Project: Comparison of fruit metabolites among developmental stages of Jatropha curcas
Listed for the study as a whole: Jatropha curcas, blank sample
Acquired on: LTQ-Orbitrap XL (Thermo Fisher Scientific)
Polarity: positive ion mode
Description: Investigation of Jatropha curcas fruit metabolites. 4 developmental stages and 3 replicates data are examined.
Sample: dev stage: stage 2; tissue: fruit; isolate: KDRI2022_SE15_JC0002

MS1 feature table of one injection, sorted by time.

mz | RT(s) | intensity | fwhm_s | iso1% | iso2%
253.128 | 401 | 1.8e5 | 10 | - | -
215.053 | 401 | 1.7e5 | 10 | - | -
404.107 | 401 | 1.6e5 | 9 | - | -
587.229 | 401 | 1.4e5 | 10 | - | -
291.047 | 401 | 1.3e5 | 10 | - | -
165.076 | 401 | 1.1e5 | 12 | - | -
263.011 | 401 | 8.5e4 | 15 | - | -
559.145 | 401 | 8.4e4 | 12 | - | -
175.060 | 401 | 8.0e4 | 14 | - | -
178.017 | 401 | 7.9e4 | 7 | - | -
139.039 | 401 | 6.3e4 | 10 | - | -
649.140 | 401 | 6.3e4 | 12 | - | -
601.155 | 402 | 5.6e5 | 9 | 25 | -
137.081 | 402 | 4.1e5 | 14 | - | -
238.092 | 402 | 3.1e5 | 10 | - | -
499.087 | 402 | 2.8e5 | 10 | 22 | -
202.107 | 402 | 2.7e5 | 9 | - | -
300.087 | 402 | 1.8e5 | 10 | 27 | -
134.045 | 402 | 1.6e5 | 36 | - | -
195.088 | 402 | 1.6e5 | 67 | - | -
324.071 | 402 | 1.3e5 | 12 | - | -
420.102 | 402 | 1.1e5 | 9 | - | -
119.070 | 402 | 1.1e5 | 15 | - | -
246.181 | 402 | 1.1e5 | 9 | - | -
316.062 | 402 | 9.5e4 | 7 | - | -
409.092 | 402 | 9.0e4 | 10 | - | -
238.621 | 402 | 8.1e4 | 10 | - | -
176.055 | 402 | 7.8e4 | 9 | - | -
146.045 | 404 | 5.6e5 | 8 | - | -
615.135 | 404 | 5.1e5 | 12 | 19 | -
310.149 | 404 | 3.4e5 | 8 | - | -
143.034 | 404 | 2.3e5 | 18 | - | -
171.029 | 404 | 2.3e5 | 15 | - | -
316.082 | 404 | 1.8e5 | 10 | - | -
167.091 | 404 | 1.7e5 | 10 | - | -
149.081 | 404 | 1.7e5 | 10 | - | -
415.092 | 404 | 1.5e5 | 12 | 30 | -
338.108 | 404 | 1.3e5 | 7 | - | -
589.155 | 404 | 1.2e5 | 10 | - | -
355.123 | 404 | 1.1e5 | 17 | - | -
399.113 | 404 | 1.0e5 | 8 | - | -
131.070 | 404 | 9.4e4 | 10 | - | -
363.092 | 404 | 8.9e4 | 9 | - | -
242.091 | 404 | 7.9e4 | 14 | - | -
436.097 | 404 | 7.1e4 | 8 | - | -
573.124 | 404 | 6.5e4 | 25 | - | -
391.108 | 404 | 6.4e4 | 12 | - | -
267.107 | 406 | 2.4e5 | 18 | - | -
513.066 | 406 | 1.6e5 | 12 | - | -
161.044 | 406 | 1.5e5 | 17 | - | -
397.092 | 406 | 1.5e5 | 12 | - | -
603.135 | 406 | 1.3e5 | 10 | - | -
340.066 | 406 | 1.2e5 | 15 | - | -
157.013 | 406 | 9.0e4 | 15 | - | -
369.103 | 406 | 8.0e4 | 12 | - | -
629.132 | 406 | 7.6e4 | 12 | - | -
725.235 | 408 | 4.4e5 | 8 | 25 | -
275.103 | 408 | 3.7e5 | 8 | - | -
629.114 | 408 | 2.7e5 | 12 | 25 | -
471.096 | 408 | 2.2e5 | 11 | - | -
608.203 | 408 | 1.6e5 | 10 | 27 | -
605.204 | 408 | 1.4e5 | 8 | - | -
332.077 | 408 | 1.4e5 | 12 | - | -
138.060 | 408 | 1.4e5 | 7 | - | -
139.052 | 408 | 1.3e5 | 8 | - | -
573.166 | 408 | 1.1e5 | 7 | - | -
763.190 | 408 | 9.6e4 | 8 | - | -
487.070 | 408 | 8.6e4 | 7 | - | -
1027.383 | 408 | 7.8e4 | 10 | - | -
305.027 | 408 | 7.6e4 | 8 | - | -
245.006 | 408 | 7.3e4 | 18 | - | -
189.050 | 408 | 6.3e4 | 6 | - | -
218.102 | 409 | 4.9e5 | 8 | 10 | -
571.234 | 409 | 3.4e5 | 8 | 21 | -
423.071 | 409 | 2.6e5 | 13 | 12 | -
742.261 | 409 | 2.3e5 | 10 | 27 | -
445.193 | 409 | 1.1e5 | 8 | - | -
425.176 | 409 | 9.0e4 | 8 | - | -
176.011 | 409 | 8.5e4 | 8 | - | -
277.103 | 411 | 6.6e5 | 6 | 13 | -
356.060 | 411 | 4.5e5 | 13 | 28 | -
437.051 | 411 | 3.2e5 | 13 | 17 | -
348.072 | 411 | 3.1e5 | 10 | 26 | -
455.061 | 411 | 2.9e5 | 13 | - | -
746.328 | 411 | 1.9e5 | 11 | 47 | -
473.072 | 411 | 1.8e5 | 11 | 15 | -
441.082 | 411 | 1.8e5 | 20 | - | -
468.087 | 411 | 1.7e5 | 8 | 34 | -
818.412 | 411 | 1.6e5 | 30 | - | -
321.003 | 411 | 1.4e5 | 16 | - | -
364.047 | 411 | 1.2e5 | 8 | - | -
487.545 | 411 | 1.2e5 | 6 | - | -
334.066 | 411 | 1.1e5 | 18 | - | -
244.111 | 411 | 9.7e4 | 8 | - | -
259.092 | 411 | 9.7e4 | 8 | - | -
320.109 | 411 | 8.6e4 | 10 | - | -
339.014 | 411 | 7.2e4 | 13 | - | -
694.204 | 411 | 6.7e4 | 11 | - | -
377.030 | 411 | 6.7e4 | 10 | - | -
497.108 | 411 | 6.5e4 | 10 | - | -
175.103 | 412 | 3.6e5 | 6 | 12 | -
242.562 | 412 | 2.6e5 | 9 | 17 | -
484.116 | 412 | 2.1e5 | 9 | - | -
277.013 | 412 | 1.9e5 | 14 | - | -
580.154 | 412 | 9.5e4 | 10 | - | -
354.588 | 412 | 9.2e4 | 8 | - | -
177.087 | 412 | 9.0e4 | 8 | - | -
218.113 | 412 | 7.0e4 | 6 | - | -
175.104 | 414 | 6.3e5 | 9 | 7 | -
175.112 | 414 | 5.1e5 | 11 | - | -
517.224 | 414 | 3.4e5 | 8 | 20 | -
306.129 | 414 | 2.1e5 | 13 | - | -
175.114 | 414 | 1.7e5 | 10 | - | -
157.097 | 414 | 1.5e5 | 5 | - | -
349.071 | 414 | 1.0e5 | 21 | - | -
175.099 | 414 | 8.1e4 | 8 | - | -
337.071 | 414 | 7.7e4 | 14 | - | -
244.034 | 414 | 7.5e4 | 11 | - | -
112.076 | 415 | 6.3e5 | 10 | - | -
129.102 | 415 | 5.5e5 | 8 | - | -
213.064 | 415 | 3.4e5 | 8 | - | -
232.129 | 415 | 1.9e5 | 10 | - | -
1139.652 | 415 | 1.3e5 | 16 | 59 | 23
679.277 | 415 | 8.6e4 | 8 | - | -
459.092 | 415 | 7.4e4 | 10 | - | -
399.161 | 415 | 6.9e4 | 8 | - | -
278.135 | 415 | 6.3e4 | 8 | - | -
123.055 | 417 | 6.6e5 | 13 | 5 | -
131.118 | 417 | 2.4e5 | 8 | - | -
303.142 | 417 | 2.4e5 | 8 | 25 | -
175.115 | 417 | 2.3e5 | 11 | - | -
249.037 | 417 | 2.1e5 | 8 | - | -
175.100 | 417 | 2.1e5 | 8 | - | -
228.108 | 417 | 1.7e5 | 8 | - | -
129.055 | 417 | 1.6e5 | 10 | - | -
248.124 | 417 | 1.4e5 | 10 | - | -
295.024 | 417 | 1.2e5 | 18 | - | -
177.034 | 417 | 9.5e4 | 16 | - | -
415.103 | 417 | 8.0e4 | 7 | - | -
233.063 | 417 | 7.0e4 | 8 | - | -
146.045 | 419 | 6.9e5 | 5 | - | -
411.071 | 419 | 2.2e5 | 20 | - | -
206.102 | 419 | 2.0e5 | 15 | - | -
385.092 | 419 | 1.7e5 | 8 | - | -
429.082 | 419 | 1.3e5 | 20 | - | -
201.993 | 419 | 1.2e5 | 18 | - | -
487.213 | 419 | 1.1e5 | 8 | - | -
395.166 | 419 | 8.3e4 | 7 | - | -
164.055 | 419 | 6.7e4 | 8 | - | -
270.118 | 420 | 4.1e5 | 30 | 9 | -
222.061 | 420 | 3.6e5 | 7 | - | -
117.055 | 420 | 3.0e5 | 8 | - | -
336.140 | 420 | 2.5e5 | 10 | - | -
101.060 | 420 | 2.1e5 | 13 | - | -
278.087 | 420 | 1.7e5 | 7 | - | -
381.061 | 420 | 1.4e5 | 11 | - | -
372.150 | 420 | 1.0e5 | 8 | - | -
221.023 | 420 | 9.3e4 | 15 | - | -
251.034 | 420 | 8.9e4 | 13 | - | -
319.161 | 422 | 4.9e5 | 12 | - | -
238.639 | 422 | 3.7e5 | 9 | - | -
188.067 | 422 | 3.4e5 | 9 | - | -
158.003 | 422 | 2.4e5 | 20 | - | -
404.140 | 422 | 1.1e5 | 10 | - | -
295.102 | 424 | 6.2e5 | 10 | 10 | -
351.069 | 424 | 6.1e5 | 10 | - | -
230.990 | 424 | 5.1e5 | 7 | - | -
118.050 | 424 | 4.8e5 | 7 | - | -
325.043 | 424 | 3.7e5 | 7 | - | -
492.192 | 424 | 3.5e5 | 8 | - | -
313.113 | 424 | 2.6e5 | 9 | - | -
217.118 | 424 | 2.6e5 | 8 | - | -
543.132 | 424 | 2.5e5 | 7 | - | -
343.123 | 424 | 2.4e5 | 10 | - | -
352.087 | 424 | 2.0e5 | 7 | - | -
130.602 | 424 | 2.0e5 | 10 | - | -
344.155 | 424 | 1.5e5 | 13 | - | -
513.121 | 424 | 1.5e5 | 5 | - | -
622.219 | 424 | 1.4e5 | 7 | - | -
308.097 | 424 | 1.2e5 | 10 | - | -
158.081 | 424 | 1.2e5 | 12 | - | -
335.095 | 424 | 1.1e5 | 8 | - | -
326.108 | 424 | 9.5e4 | 7 | - | -
100.039 | 424 | 8.6e4 | 7 | - | -
260.197 | 424 | 7.5e4 | 8 | - | -
527.158 | 424 | 6.3e4 | 8 | - | -
178.107 | 425 | 6.9e5 | 7 | - | -
522.203 | 425 | 6.7e5 | 8 | 18 | -
475.166 | 425 | 5.9e5 | 7 | - | -
300.129 | 425 | 5.8e5 | 7 | - | -
662.214 | 425 | 5.5e5 | 7 | 27 | -
725.235 | 425 | 5.4e5 | 7 | 21 | -
624.235 | 425 | 5.2e5 | 7 | - | -
232.129 | 425 | 3.4e5 | 5 | - | -
219.098 | 425 | 3.2e5 | 7 | - | -
348.140 | 425 | 3.1e5 | 8 | - | -
276.119 | 425 | 3.0e5 | 8 | - | -
356.119 | 425 | 2.9e5 | 7 | - | -
364.135 | 425 | 2.9e5 | 8 | - | -
447.171 | 425 | 2.8e5 | 7 | - | -
263.124 | 425 | 2.7e5 | 7 | - | -
145.061 | 425 | 2.7e5 | 8 | - | -
310.150 | 425 | 2.7e5 | 5 | - | -
285.118 | 425 | 2.5e5 | 7 | - | -
118.086 | 425 | 2.4e5 | 8 | - | -
187.108 | 425 | 2.2e5 | 8 | - | -
323.097 | 425 | 2.1e5 | 7 | - | -
487.166 | 425 | 2.0e5 | 8 | - | -
150.077 | 425 | 2.0e5 | 10 | - | -
305.087 | 425 | 1.9e5 | 7 | - | -
334.125 | 425 | 1.8e5 | 8 | - | -
277.103 | 425 | 1.8e5 | 7 | - | -
368.155 | 425 | 1.6e5 | 8 | - | -
645.164 | 425 | 1.6e5 | 7 | - | -
339.092 | 425 | 1.6e5 | 7 | - | -
742.262 | 425 | 1.6e5 | 5 | - | -
291.130 | 425 | 1.6e5 | 5 | - | -
287.076 | 425 | 1.4e5 | 7 | - | -
354.139 | 425 | 1.4e5 | 7 | - | -
124.039 | 425 | 1.4e5 | 8 | - | -
505.176 | 425 | 1.4e5 | 8 | - | -
683.143 | 425 | 1.3e5 | 8 | - | -
212.113 | 425 | 1.2e5 | 10 | - | -
627.177 | 425 | 1.1e5 | 7 | - | -
164.092 | 425 | 1.1e5 | 12 | - | -
233.042 | 425 | 1.1e5 | 5 | - | -
179.055 | 425 | 1.0e5 | 5 | - | -
353.066 | 425 | 9.8e4 | 7 | - | -
172.097 | 425 | 9.5e4 | 15 | - | -
299.134 | 425 | 9.5e4 | 15 | - | -
667.229 | 425 | 8.8e4 | 10 | - | -
391.146 | 425 | 8.7e4 | 7 | - | -
136.060 | 425 | 8.4e4 | 10 | - | -
740.245 | 425 | 8.3e4 | 7 | - | -
173.044 | 425 | 8.2e4 | 8 | - | -
316.160 | 425 | 7.8e4 | 12 | - | -
107.070 | 425 | 6.9e4 | 10 | - | -
132.102 | 425 | 6.4e4 | 10 | - | -
233.113 | 427 | 6.6e5 | 5 | - | -
265.092 | 427 | 5.5e5 | 7 | - | -
610.184 | 427 | 4.6e5 | 5 | 44 | -
192.050 | 427 | 4.5e5 | 7 | - | -
173.092 | 427 | 4.5e5 | 5 | - | -
246.145 | 427 | 4.4e5 | 7 | - | -
629.173 | 427 | 4.2e5 | 5 | 45 | -
230.114 | 427 | 4.2e5 | 5 | - | -
559.168 | 427 | 3.9e5 | 6 | 53 | -
468.128 | 427 | 3.3e5 | 5 | 41 | -
162.076 | 427 | 2.5e5 | 13 | - | -
321.058 | 427 | 2.1e5 | 7 | - | -
448.131 | 427 | 2.1e5 | 5 | - | -
290.135 | 427 | 2.0e5 | 10 | - | -
463.136 | 427 | 1.9e5 | 6 | - | -
476.126 | 427 | 1.9e5 | 6 | - | -
262.140 | 427 | 1.8e5 | 8 | - | -
128.071 | 427 | 1.8e5 | 10 | - | -
130.098 | 427 | 1.7e5 | 5 | - | -
159.113 | 427 | 1.7e5 | 5 | - | -
361.053 | 427 | 1.6e5 | 7 | - | -
292.150 | 427 | 1.5e5 | 10 | - | -
165.076 | 427 | 1.5e5 | 10 | - | -
189.123 | 427 | 1.4e5 | 8 | - | -
142.086 | 427 | 1.3e5 | 5 | - | -
252.637 | 427 | 1.3e5 | 5 | - | -
470.144 | 427 | 1.2e5 | 6 | - | -
333.082 | 427 | 1.0e5 | 20 | - | -
175.060 | 427 | 9.4e4 | 10 | - | -
342.602 | 427 | 9.1e4 | 6 | - | -
177.076 | 427 | 9.0e4 | 10 | - | -
114.091 | 427 | 8.6e4 | 10 | - | -
829.282 | 427 | 6.5e4 | 10 | - | -
205.071 | 427 | 6.4e4 | 20 | - | -
463.167 | 429 | 4.8e5 | 6 | - | -
220.118 | 429 | 4.2e5 | 6 | - | -
148.060 | 429 | 3.8e5 | 10 | - | -
146.092 | 429 | 3.1e5 | 6 | - | -
162.112 | 429 | 2.6e5 | 13 | - | -
130.050 | 429 | 2.6e5 | 15 | - | -
192.123 | 429 | 1.8e5 | 10 | - | -
478.141 | 429 | 1.6e5 | 11 | 39 | -
346.124 | 429 | 1.6e5 | 6 | - | -
188.092 | 429 | 1.5e5 | 20 | - | -
278.572 | 429 | 1.4e5 | 10 | - | -
467.061 | 429 | 1.2e5 | 11 | - | -
386.073 | 429 | 9.6e4 | 15 | - | -
494.132 | 429 | 7.4e4 | 11 | - | -
419.110 | 429 | 7.3e4 | 10 | - | -
690.203 | 429 | 7.2e4 | 8 | - | -
193.071 | 430 | 3.0e5 | 20 | - | -
244.129 | 430 | 2.0e5 | 11 | - | -
144.104 | 430 | 1.5e5 | 6 | - | -
135.029 | 430 | 1.5e5 | 13 | - | -
307.090 | 430 | 1.3e5 | 11 | - | -
206.139 | 430 | 8.4e4 | 10 | - | -
342.139 | 432 | 4.4e5 | 10 | 13 | -
287.196 | 432 | 2.0e5 | 5 | - | -
168.066 | 432 | 1.5e5 | 10 | - | -
356.155 | 432 | 1.4e5 | 8 | - | -
156.077 | 432 | 1.4e5 | 10 | - | -
479.198 | 432 | 1.2e5 | 8 | - | -
172.985 | 432 | 1.2e5 | 25 | - | -
298.150 | 432 | 1.1e5 | 8 | - | -
221.013 | 432 | 9.9e4 | 17 | - | -
321.962 | 432 | 8.5e4 | 20 | - | -
241.029 | 432 | 7.5e4 | 10 | - | -
449.188 | 432 | 6.9e4 | 6 | - | -
119.083 | 432 | 6.3e4 | 8 | - | -
1102.699 | 434 | 2.6e5 | 334 | - | -
291.019 | 434 | 2.0e5 | 53 | 15 | -
427.030 | 434 | 9.1e4 | 20 | - | -
263.087 | 434 | 7.5e4 | 11 | - | -
216.123 | 435 | 1.3e5 | 90 | - | -
127.039 | 437 | 6.7e5 | 7 | - | -
231.097 | 437 | 2.3e5 | 12 | 9 | -
524.143 | 437 | 1.8e5 | 15 | 18 | -
146.053 | 437 | 1.5e5 | 92 | - | -
307.095 | 437 | 1.1e5 | 10 | - | -
131.090 | 437 | 1.0e5 | 14 | - | -
250.016 | 437 | 6.3e4 | 27 | - | -
248.982 | 438 | 3.3e5 | 51 | - | -
381.079 | 438 | 1.3e5 | 30 | 17 | -
250.153 | 438 | 7.6e4 | 10 | - | -
187.108 | 440 | 3.3e5 | 16 | 9 | -
244.034 | 440 | 9.9e4 | 50 | - | -
189.123 | 442 | 3.3e5 | 12 | - | -
262.139 | 442 | 8.8e4 | 10 | - | -
277.032 | 442 | 6.9e4 | 22 | - | -
256.103 | 444 | 1.6e5 | 44 | - | -
365.029 | 444 | 1.5e5 | 39 | 14 | -
139.050 | 444 | 1.0e5 | 11 | - | -
360.150 | 445 | 3.4e5 | 50 | - | -
172.060 | 445 | 1.8e5 | 16 | - | -
305.008 | 445 | 1.1e5 | 20 | - | -
309.039 | 445 | 8.4e4 | 62 | - | -
284.134 | 445 | 8.0e4 | 51 | - | -
383.040 | 445 | 7.9e4 | 33 | - | -
429.045 | 445 | 7.8e4 | 39 | - | -
485.071 | 445 | 7.8e4 | 16 | - | -
369.011 | 445 | 7.6e4 | 45 | - | -
190.071 | 445 | 6.5e4 | 16 | - | -
578.596 | 447 | 7.6e4 | 25 | 65 | -
301.150 | 447 | 7.0e4 | 14 | - | -
237.018 | 451 | 8.4e4 | 32 | - | -
235.186 | 451 | 6.3e4 | 48 | - | -
339.050 | 453 | 5.1e5 | 52 | 11 | -
321.039 | 456 | 1.1e5 | 53 | - | -
553.261 | 456 | 7.8e4 | 13 | 64 | -
473.071 | 462 | 3.9e5 | 50 | 17 | -
127.039 | 464 | 6.1e5 | 31 | - | -
203.052 | 464 | 1.2e5 | 71 | - | -
177.023 | 466 | 1.6e5 | 47 | - | -
306.997 | 467 | 1.0e5 | 55 | - | -
146.013 | 469 | 7.8e4 | 24 | - | -
441.018 | 469 | 7.3e4 | 22 | - | -
154.002 | 471 | 4.3e5 | 55 | - | -
265.050 | 471 | 1.9e5 | 44 | - | -
593.272 | 471 | 1.3e5 | 42 | 90 | -
322.969 | 471 | 1.1e5 | 53 | - | -
241.216 | 471 | 9.9e4 | 324 | - | -
229.974 | 475 | 1.7e5 | 54 | - | -
1123.677 | 475 | 1.1e5 | 67 | 77 | -
436.342 | 475 | 8.2e4 | 78 | 25 | -
1146.753 | 475 | 7.7e4 | 80 | 66 | -
284.018 | 475 | 6.6e4 | 62 | - | -
239.050 | 475 | 6.5e4 | 35 | - | -
204.992 | 476 | 5.5e5 | 48 | - | -
351.014 | 476 | 1.9e5 | 37 | 14 | -
107.505 | 476 | 1.1e5 | 42 | - | -
128.018 | 476 | 1.1e5 | 49 | - | -
246.019 | 476 | 9.6e4 | 28 | - | -
116.510 | 476 | 6.3e4 | 49 | - | -
155.107 | 478 | 6.5e4 | 41 | - | -
199.133 | 480 | 7.0e4 | 162 | - | -
251.016 | 484 | 8.4e4 | 48 | - | -
541.281 | 486 | 1.4e5 | 52 | - | -
127.039 | 488 | 5.8e5 | 23 | - | -
177.034 | 490 | 3.4e5 | 26 | - | -
385.092 | 490 | 9.2e4 | 30 | - | -
221.023 | 490 | 8.6e4 | 47 | - | -
151.039 | 490 | 8.0e4 | 17 | - | -
130.008 | 492 | 1.4e5 | 56 | - | -
363.014 | 492 | 6.6e4 | 25 | - | -
297.039 | 492 | 6.3e4 | 44 | - | -
235.175 | 496 | 6.4e4 | 43 | - | -
265.091 | 497 | 6.6e5 | 26 | 11 | -
187.024 | 497 | 3.4e5 | 24 | 9 | -
227.016 | 497 | 1.8e5 | 30 | - | -
205.034 | 497 | 1.5e5 | 20 | - | -
169.013 | 497 | 1.5e5 | 19 | - | -
113.023 | 497 | 9.8e4 | 24 | - | -
133.032 | 501 | 1.3e5 | 38 | - | -
354.085 | 501 | 8.0e4 | 17 | - | -
242.990 | 503 | 4.0e5 | 28 | - | -
170.081 | 503 | 1.4e5 | 26 | - | -
250.092 | 503 | 7.9e4 | 24 | - | -
201.993 | 505 | 1.7e5 | 52 | - | -
176.032 | 505 | 7.3e4 | 43 | - | -
204.027 | 507 | 1.2e5 | 43 | - | -
297.058 | 507 | 1.1e5 | 64 | - | -
218.060 | 507 | 1.1e5 | 51 | - | -
